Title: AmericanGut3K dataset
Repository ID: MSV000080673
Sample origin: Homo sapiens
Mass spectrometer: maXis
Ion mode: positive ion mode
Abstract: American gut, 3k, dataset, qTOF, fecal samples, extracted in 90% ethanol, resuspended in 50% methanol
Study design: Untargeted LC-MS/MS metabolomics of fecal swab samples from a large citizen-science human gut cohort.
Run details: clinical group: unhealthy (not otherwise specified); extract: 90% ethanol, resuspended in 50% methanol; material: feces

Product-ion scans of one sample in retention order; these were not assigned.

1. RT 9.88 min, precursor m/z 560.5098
124.0865	29
137.0608	32
149.1333	32
160.9777	31
162.1403	33
210.8620	29
282.2899	33
299.3087	43
307.1097	35
378.4298	37
403.7351	25
410.3955	44
415.2309	25
457.2747	100
515.3115	58
543.4632	35
557.9739	32
558.4176	39

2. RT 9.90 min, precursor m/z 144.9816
121.9661	100
122.9692	5
131.9609	20
133.9243	4

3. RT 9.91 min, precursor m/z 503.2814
111.1130	4
155.0669	3
173.1332	4
175.1311	4
188.1018	5
233.1755	5
283.1410	4
343.1237	5
369.1119	7
399.2460	7
417.3227	5
435.9805	5
437.1923	6
457.2766	9
501.2943	6
501.3379	8
501.3729	6
503.2844	100

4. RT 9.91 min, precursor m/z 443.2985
107.9674	31
248.9041	28
257.1568	17
299.1368	24
322.2432	22
341.1919	19
357.1942	20
381.2628	22
399.2301	49
404.9946	16
426.3110	21
441.2030	25
441.2846	62
441.3650	32
443.2998	100

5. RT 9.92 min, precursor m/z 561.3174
90.9790	3
124.0885	6
264.2701	7
282.2780	7
310.3040	6
374.3096	3
391.1353	4
399.2480	4
441.3376	3
457.2821	5
514.3577	4
515.3296	4
558.3712	3
558.4200	4
559.3790	80
559.4714	4
559.5157	18
561.3258	100

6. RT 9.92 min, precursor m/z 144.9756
104.0456	8
117.9794	5
121.9669	100
122.0802	4
122.9660	5
123.9673	5
131.9605	25

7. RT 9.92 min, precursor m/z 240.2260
89.0587	73
124.8930	49
159.1175	43
186.1226	100
198.2227	89
199.2229	68

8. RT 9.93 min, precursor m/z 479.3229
98.9827	26
116.9904	5
142.9475	4
231.1937	9
252.0576	6
261.1687	7
267.1702	18
268.1854	6
285.7856	6
315.1969	8
326.2308	5
379.4335	4
381.3250	4
408.9745	5
421.2255	6
435.3598	9
443.0312	8
479.3232	100

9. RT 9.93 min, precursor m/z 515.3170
98.9823	100
133.0900	77
149.1239	66
157.1047	68
171.1187	64
171.1393	84
217.8100	80
256.2531	52
284.2717	80
284.8132	93
350.1325	50
369.1936	64
455.3696	61
456.9624	50
467.3484	50
469.3270	57
479.3267	50
512.9094	75

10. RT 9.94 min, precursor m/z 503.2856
136.0594	5
177.0674	5
183.0625	5
227.1951	4
267.1223	3
300.0538	4
353.2413	3
399.2324	8
447.2653	3
457.1919	3
457.2791	13
458.2809	14
481.8099	3
487.2610	3
500.3667	5
501.3355	16
501.5182	3
503.2820	100

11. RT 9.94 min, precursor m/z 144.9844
121.9659	100
123.9650	8
131.9619	21
144.9859	23

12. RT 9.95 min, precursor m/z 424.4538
89.0599	6
141.0600	6
177.1086	8
184.8856	8
200.1959	15
223.1237	10
226.8909	7
255.2084	6
259.2746	7
339.6790	14
359.2144	10
379.3054	15
424.4541	100
